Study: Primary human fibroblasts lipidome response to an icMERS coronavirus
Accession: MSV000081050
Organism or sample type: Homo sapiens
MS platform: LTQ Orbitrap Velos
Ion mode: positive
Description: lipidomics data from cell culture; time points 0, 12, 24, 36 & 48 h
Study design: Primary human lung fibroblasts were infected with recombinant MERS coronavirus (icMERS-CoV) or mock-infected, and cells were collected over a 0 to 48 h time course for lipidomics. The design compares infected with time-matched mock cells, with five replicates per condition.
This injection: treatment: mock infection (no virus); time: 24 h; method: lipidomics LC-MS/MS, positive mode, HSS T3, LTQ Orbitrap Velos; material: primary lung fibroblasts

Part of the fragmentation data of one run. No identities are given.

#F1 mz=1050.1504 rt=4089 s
{524.7360, 55%}; {525.6962, 100%}; {526.6498, 50%}

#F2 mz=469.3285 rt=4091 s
{303.2535, 6%}; {313.2989, 7%}; {329.2938, 56%}; {330.3543, 10%}; {341.3115, 8%}; {368.3601, 6%}; {373.0290, 7%}; {384.0479, 6%}; {409.1490, 37%}; {410.2997, 10%}; {411.3900, 7%}; {413.4736, 6%}; {424.4724, 8%}; {427.4729, 10%}; {428.4687, 8%}; {434.4692, 7%}; {439.4865, 34%}; {450.7770, 28%}; {451.4824, 58%}; {452.5438, 100%}; {460.5564, 6%}; {461.4927, 9%}

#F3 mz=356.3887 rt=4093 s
{338.4136, 100%}

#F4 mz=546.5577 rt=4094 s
{229.0795, 1%}; {264.2679, 1%}; {293.2686, 11%}; {294.2764, 3%}; {321.2995, 12%}; {322.3083, 2%}; {531.5328, 2%}; {546.5572, 100%}

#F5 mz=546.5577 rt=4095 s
{238.2057, 5%}; {293.3437, 45%}; {294.2585, 89%}; {295.2578, 15%}; {309.1311, 4%}; {318.1419, 3%}; {321.4009, 51%}; {322.3546, 93%}; {378.4614, 7%}; {403.4803, 7%}; {427.4005, 6%}; {483.4505, 3%}; {486.2971, 11%}; {487.3228, 6%}; {488.7675, 6%}; {502.7331, 4%}; {511.5662, 6%}; {516.5905, 5%}; {528.5193, 41%}; {529.4872, 100%}; {530.3236, 8%}; {531.7023, 12%}

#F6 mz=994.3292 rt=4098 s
{147.0656, 9%}; {149.0447, 55%}; {150.0437, 5%}; {167.0554, 8%}; {184.0732, 9%}; {207.0321, 14%}; {209.0114, 7%}; {221.0843, 100%}; {222.0847, 23%}; {225.0429, 82%}; {226.0431, 16%}; {239.0949, 38%}; {240.0951, 8%}; {281.0509, 37%}; {282.0514, 14%}; {285.0097, 5%}; {295.1030, 13%}; {296.1042, 5%}; {299.0616, 32%}; {300.0625, 12%}; {355.0694, 11%}; {356.0715, 4%}

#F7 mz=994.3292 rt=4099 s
{147.0656, 8%}; {149.0449, 48%}; {167.0554, 9%}; {207.0323, 14%}; {209.0117, 5%}; {221.0844, 100%}; {225.0431, 75%}; {239.0951, 37%}; {281.0511, 36%}; {285.0101, 4%}; {295.1033, 17%}; {299.0619, 34%}; {341.0172, 3%}; {355.0703, 11%}; {359.0295, 4%}; {369.1221, 6%}

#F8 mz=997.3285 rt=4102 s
{147.0661, 12%}; {149.0446, 74%}; {150.0436, 9%}; {151.0413, 11%}; {167.0552, 7%}; {207.0319, 19%}; {221.0843, 98%}; {222.0849, 42%}; {223.0804, 23%}; {225.0429, 100%}; {226.0431, 28%}; {227.0395, 31%}; {239.0942, 42%}; {240.0944, 12%}; {281.0510, 30%}; {282.0513, 18%}; {283.0482, 9%}; {287.0044, 8%}; {299.0623, 34%}; {300.0635, 14%}; {301.0586, 15%}; {745.5127, 19%}

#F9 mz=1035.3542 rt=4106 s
{390.1073, 16%}; {430.4216, 28%}; {510.5640, 44%}; {524.7625, 30%}; {525.7034, 100%}; {627.6428, 24%}; {725.7191, 37%}; {740.6158, 16%}; {768.7186, 18%}; {774.7261, 18%}; {780.7206, 17%}; {894.8829, 18%}; {912.7433, 43%}; {961.9056, 28%}; {974.8082, 34%}; {975.7950, 45%}; {991.0144, 30%}; {993.1234, 22%}; {999.1675, 33%}; {1017.1205, 100%}; {1018.0477, 23%}; {1027.1772, 28%}

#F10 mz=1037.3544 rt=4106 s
{369.3141, 10%}; {489.4479, 17%}; {512.9448, 9%}; {710.4580, 17%}; {837.0162, 10%}; {848.0148, 11%}; {884.3788, 11%}; {914.7485, 25%}; {921.7343, 13%}; {963.1498, 9%}; {970.1344, 11%}; {975.4412, 16%}; {977.2480, 13%}; {977.9008, 11%}; {979.9573, 24%}; {992.0294, 20%}; {993.7990, 25%}; {1001.7858, 16%}; {1006.2451, 12%}; {1007.2253, 13%}; {1019.4789, 100%}; {1020.1464, 44%}

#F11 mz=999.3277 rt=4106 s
{149.0447, 79%}; {150.0437, 15%}; {151.0415, 28%}; {167.0557, 13%}; {207.0324, 17%}; {221.0842, 100%}; {222.0846, 56%}; {223.0807, 59%}; {224.0807, 14%}; {225.0429, 79%}; {226.0435, 38%}; {227.0392, 45%}; {239.0950, 42%}; {240.0948, 16%}; {241.0905, 18%}; {281.0521, 25%}; {282.0509, 19%}; {283.0481, 27%}; {295.1034, 12%}; {299.0615, 24%}; {300.0614, 16%}; {301.0581, 24%}

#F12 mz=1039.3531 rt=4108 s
{436.4509, 30%}; {449.1899, 12%}; {464.4987, 14%}; {575.5871, 27%}; {601.8333, 13%}; {603.6882, 45%}; {604.5689, 17%}; {714.5560, 12%}; {851.6274, 14%}; {865.7822, 23%}; {881.7720, 21%}; {883.1577, 13%}; {950.9500, 35%}; {954.8510, 16%}; {970.6769, 20%}; {978.1044, 25%}; {980.4861, 35%}; {986.9244, 71%}; {995.7957, 19%}; {1004.9398, 57%}; {1021.1869, 100%}; {1022.2202, 79%}

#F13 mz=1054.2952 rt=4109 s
{149.0447, 88%}; {207.0316, 15%}; {221.0839, 100%}; {222.0852, 21%}; {225.0429, 70%}; {226.0433, 15%}; {239.0948, 36%}; {281.0510, 85%}; {282.0508, 29%}; {285.0092, 53%}; {286.0093, 15%}; {299.0613, 76%}; {300.0613, 25%}; {341.0173, 45%}; {342.0179, 29%}; {344.9750, 20%}; {355.0698, 94%}; {356.0703, 45%}; {359.0287, 51%}; {360.0287, 23%}; {415.0353, 23%}; {416.0370, 18%}

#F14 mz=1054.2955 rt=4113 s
{147.0658, 12%}; {149.0448, 66%}; {167.0554, 11%}; {184.0734, 9%}; {207.0321, 11%}; {209.0108, 6%}; {221.0842, 86%}; {225.0427, 55%}; {239.0953, 35%}; {266.9992, 17%}; {281.0509, 73%}; {285.0092, 47%}; {299.0615, 73%}; {341.0172, 46%}; {344.9765, 18%}; {355.0698, 100%}; {359.0286, 55%}; {388.0305, 7%}; {389.0382, 8%}; {390.0330, 15%}; {400.9859, 15%}; {415.0367, 29%}

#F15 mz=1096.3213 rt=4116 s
{404.2859, 14%}; {520.5331, 15%}; {604.6501, 20%}; {735.6700, 20%}; {816.6979, 25%}; {852.9442, 14%}; {881.9124, 25%}; {908.1032, 17%}; {990.2852, 15%}; {1008.0818, 16%}; {1032.6786, 15%}; {1034.2924, 42%}; {1035.1315, 18%}; {1036.1158, 53%}; {1037.2386, 43%}; {1050.1940, 15%}; {1052.1160, 16%}; {1053.1589, 24%}; {1060.4288, 32%}; {1061.1866, 21%}; {1078.2754, 77%}; {1079.1008, 100%}

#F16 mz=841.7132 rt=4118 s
{183.9860, 100%}; {756.5613, 3%}; {781.7529, 5%}; {782.7894, 10%}; {794.7063, 5%}; {823.8387, 36%}

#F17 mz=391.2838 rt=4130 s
{113.0274, 32%}; {148.9684, 96%}; {166.9378, 22%}; {261.0129, 16%}; {279.1292, 100%}; {373.3431, 4%}

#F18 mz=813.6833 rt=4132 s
{184.0427, 100%}; {753.7564, 12%}; {754.7322, 5%}; {795.8881, 23%}

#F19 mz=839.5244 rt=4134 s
{184.0324, 3%}; {463.5594, 11%}; {655.7897, 4%}; {778.9657, 9%}; {779.8054, 100%}; {780.7782, 42%}; {822.6112, 3%}

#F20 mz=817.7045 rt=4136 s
{184.0159, 100%}; {185.0054, 28%}; {185.9917, 8%}; {550.6385, 5%}; {799.7574, 28%}

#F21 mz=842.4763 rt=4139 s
{184.0732, 100%}; {185.0762, 6%}; {360.1930, 3%}; {452.4568, 3%}; {511.5752, 3%}; {577.2090, 4%}; {671.5026, 3%}; {722.0786, 3%}

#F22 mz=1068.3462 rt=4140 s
{147.0654, 11%}; {149.0448, 66%}; {150.0435, 5%}; {167.0552, 11%}; {207.0324, 20%}; {209.0112, 6%}; {221.0843, 92%}; {222.0848, 20%}; {225.0429, 100%}; {226.0430, 20%}; {227.0218, 4%}; {239.0948, 35%}; {240.0957, 9%}; {265.0222, 3%}; {266.9992, 5%}; {281.0511, 45%}; {282.0514, 14%}; {285.0084, 9%}; {299.0618, 43%}; {300.0612, 14%}; {355.0696, 5%}; {359.0247, 3%}

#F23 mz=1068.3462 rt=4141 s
{147.0656, 9%}; {149.0447, 48%}; {167.0553, 9%}; {207.0324, 15%}; {209.0115, 5%}; {221.0842, 100%}; {225.0429, 77%}; {239.0949, 38%}; {281.0510, 38%}; {285.0090, 6%}; {295.1028, 17%}; {299.0616, 36%}; {341.0167, 4%}; {355.0700, 12%}; {369.1214, 4%}

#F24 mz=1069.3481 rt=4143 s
{147.0654, 8%}; {149.0448, 64%}; {150.0435, 8%}; {167.0557, 11%}; {207.0321, 18%}; {221.0843, 100%}; {222.0846, 34%}; {223.0810, 22%}; {225.0429, 81%}; {226.0433, 26%}; {227.0390, 18%}; {239.0950, 44%}; {240.0959, 15%}; {241.0914, 9%}; {281.0510, 37%}; {282.0511, 18%}; {283.0485, 12%}; {295.1028, 14%}; {299.0616, 30%}; {300.0616, 19%}; {301.0590, 11%}; {355.0703, 10%}

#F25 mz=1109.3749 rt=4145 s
{610.6147, 34%}; {822.9321, 34%}; {854.3591, 32%}; {877.8953, 29%}; {882.1198, 40%}; {888.8447, 27%}; {938.0420, 29%}; {939.9703, 30%}; {958.0491, 30%}; {982.0291, 30%}; {985.7450, 29%}; {1000.3947, 25%}; {1014.2905, 29%}; {1049.1710, 27%}; {1050.1746, 61%}; {1051.0331, 29%}; {1055.0386, 33%}; {1059.8408, 41%}; {1066.1746, 52%}; {1076.1305, 48%}; {1092.1724, 100%}; {1093.2644, 86%}

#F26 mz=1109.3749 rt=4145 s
{448.3770, 15%}; {504.5556, 61%}; {505.5340, 24%}; {535.5969, 13%}; {639.8992, 13%}; {799.1352, 14%}; {837.9410, 55%}; {863.6570, 16%}; {938.2789, 15%}; {980.3775, 13%}; {1004.3483, 22%}; {1008.0563, 17%}; {1010.0704, 18%}; {1021.8655, 33%}; {1027.6227, 24%}; {1047.0908, 25%}; {1048.7415, 30%}; {1049.4893, 35%}; {1050.4851, 32%}; {1074.1143, 24%}; {1091.3480, 100%}; {1092.3395, 45%}

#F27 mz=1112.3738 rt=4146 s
{408.2617, 9%}; {486.4872, 19%}; {501.4753, 23%}; {508.8508, 7%}; {563.7587, 7%}; {605.8091, 7%}; {649.8448, 10%}; {715.7539, 8%}; {790.7576, 7%}; {844.3691, 9%}; {859.8037, 16%}; {895.9837, 13%}; {918.4680, 9%}; {994.5942, 9%}; {1024.2313, 8%}; {1026.9331, 7%}; {1050.0350, 7%}; {1052.2443, 21%}; {1055.2944, 10%}; {1069.2092, 9%}; {1094.0651, 100%}; {1095.1534, 36%}

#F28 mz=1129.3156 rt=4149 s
{149.0448, 87%}; {207.0316, 16%}; {221.0843, 100%}; {225.0432, 80%}; {239.0944, 35%}; {281.0512, 66%}; {282.0506, 19%}; {283.0493, 17%}; {285.0096, 55%}; {299.0616, 74%}; {300.0616, 21%}; {301.0596, 16%}; {341.0174, 61%}; {342.0172, 21%}; {343.0164, 17%}; {355.0697, 84%}; {356.0707, 37%}; {357.0685, 36%}; {359.0284, 54%}; {360.0301, 24%}; {361.0256, 21%}; {415.0376, 17%}

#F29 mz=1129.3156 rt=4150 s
{149.0448, 74%}; {207.0324, 18%}; {221.0843, 100%}; {222.0843, 17%}; {225.0429, 71%}; {239.0949, 48%}; {266.9993, 18%}; {281.0511, 81%}; {282.0522, 21%}; {285.0095, 46%}; {299.0616, 64%}; {300.0616, 21%}; {341.0171, 75%}; {342.0184, 28%}; {344.9762, 18%}; {355.0696, 90%}; {356.0711, 34%}; {359.0284, 70%}; {360.0278, 32%}; {400.9845, 27%}; {415.0362, 27%}; {429.0875, 15%}

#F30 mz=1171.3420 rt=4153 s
{325.2189, 14%}; {532.5129, 32%}; {547.5809, 11%}; {574.7695, 14%}; {588.7587, 11%}; {637.8083, 11%}; {749.8539, 12%}; {819.9938, 10%}; {835.8612, 10%}; {837.8599, 52%}; {897.3036, 10%}; {919.8570, 69%}; {937.9235, 32%}; {969.2689, 9%}; {1078.2393, 8%}; {1109.9357, 11%}; {1111.3478, 15%}; {1112.2637, 16%}; {1113.2535, 10%}; {1118.4014, 10%}; {1153.2788, 100%}; {1154.2584, 38%}
